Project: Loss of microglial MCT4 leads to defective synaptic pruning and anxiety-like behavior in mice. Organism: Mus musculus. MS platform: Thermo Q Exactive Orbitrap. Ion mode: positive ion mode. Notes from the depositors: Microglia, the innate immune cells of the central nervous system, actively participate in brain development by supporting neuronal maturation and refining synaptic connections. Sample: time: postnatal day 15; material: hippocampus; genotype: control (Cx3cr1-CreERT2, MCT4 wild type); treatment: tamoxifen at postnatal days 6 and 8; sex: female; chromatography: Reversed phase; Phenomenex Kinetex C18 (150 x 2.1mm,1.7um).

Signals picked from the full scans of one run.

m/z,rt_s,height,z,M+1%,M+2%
135.970,66,4.6e4,-,-,-
182.996,66,4.4e4,-,-,-
123.117,66,4.3e4,-,-,-
181.123,66,3.8e4,-,-,-
196.039,66,3.5e4,-,-,-
157.123,66,3.5e4,-,-,-
366.865,66,3.3e4,-,-,-
203.007,66,3.2e4,-,-,-
180.472,67,8.8e4,-,-,-
164.930,67,8.1e4,-,-,-
145.000,67,7.1e4,-,-,-
158.973,67,5.3e4,-,-,-
122.097,67,5.3e4,-,-,-
164.008,67,4.0e4,-,-,-
161.970,67,4.0e4,-,-,-
140.952,67,3.6e4,-,-,-
192.539,67,6.4e4,-,-,-
151.938,67,3.8e4,-,-,-
72.009,67,3.2e4,-,-,-
200.526,67,7.7e4,-,-,-
121.101,67,3.2e4,-,-,-
194.118,68,4.8e5,-,-,-
97.065,68,3.9e4,-,-,-
160.076,68,1.3e5,-,-,-
118.065,68,6.1e4,-,-,-
141.051,68,5.2e4,-,-,-
132.531,68,5.1e4,-,-,-
608.089,68,4.8e4,-,-,-
77.999,69,6.1e5,-,-,-
90.507,69,1.6e5,-,-,-
83.517,69,1.1e5,-,-,-
125.964,69,5.2e4,-,-,-
172.019,69,4.0e4,-,-,-
138.496,69,3.8e5,-,-,-
102.013,69,2.7e5,-,-,-
198.001,69,1.5e5,-,-,-
185.024,69,1.4e5,-,-,-
144.043,69,8.1e4,-,-,-
134.973,69,7.6e4,-,-,-
70.514,69,7.5e4,-,-,-
112.520,69,7.1e4,-,-,-
107.518,69,5.0e4,-,-,-
170.961,69,4.2e4,-,-,-
167.982,69,4.1e4,-,-,-
227.201,69,3.9e4,-,-,-
98.961,69,3.6e4,-,-,-
171.035,69,2.4e5,-,-,-
154.984,69,1.9e5,-,-,-
180.045,69,1.1e5,-,-,-
236.995,69,5.2e4,-,-,-
187.127,69,4.8e4,-,-,-
124.544,69,4.8e4,-,-,-
339.861,69,4.2e4,-,-,-
77.043,69,4.1e4,-,-,-
131.969,69,3.8e4,-,-,-
225.996,69,3.6e4,-,-,-
151.006,69,3.1e4,-,-,-
199.030,70,2.1e5,-,-,-
183.986,70,1.3e5,-,-,-
140.022,70,1.2e5,-,-,-
264.990,70,5.1e4,-,-,-
319.114,70,4.7e4,-,-,-
100.112,70,4.6e4,-,-,-
201.991,70,4.4e4,-,-,-
194.022,70,4.3e4,-,-,-
91.528,70,3.5e4,-,-,-
112.018,70,7.7e5,-,-,-
200.985,70,5.0e4,-,-,-
119.026,70,4.2e4,-,-,-
189.980,70,4.1e4,-,-,-
207.985,70,1.9e5,-,-,-
182.977,70,8.7e4,-,-,-
112.520,70,7.7e4,-,-,-
135.992,70,5.8e4,-,-,-
275.960,70,5.5e4,-,-,-
150.128,70,5.0e4,-,-,-
139.999,70,4.7e4,-,-,-
197.993,70,4.4e4,-,-,-
130.492,70,4.3e4,-,-,-
103.034,70,4.1e4,-,-,-
209.974,70,3.8e4,-,-,-
237.955,70,3.7e4,-,-,-
130.008,71,7.6e5,-,-,-
128.951,71,7.3e5,-,-,-
196.017,71,6.5e5,1,9,-
68.993,71,3.9e5,-,-,-
130.509,71,3.2e5,-,-,-
102.533,71,3.1e5,-,-,-
367.150,71,3.1e5,1,22,-
123.049,71,2.8e5,-,-,-
208.040,71,2.8e5,-,-,-
82.022,71,2.7e5,-,-,-
90.977,71,2.5e5,-,-,-
151.036,71,2.2e5,-,-,-
312.943,71,2.2e5,-,-,-
217.105,71,1.6e5,-,-,-
171.006,71,1.3e5,-,-,-
131.534,71,1.2e5,-,-,-
154.486,71,1.1e5,-,-,-
182.994,71,1.0e5,-,-,-
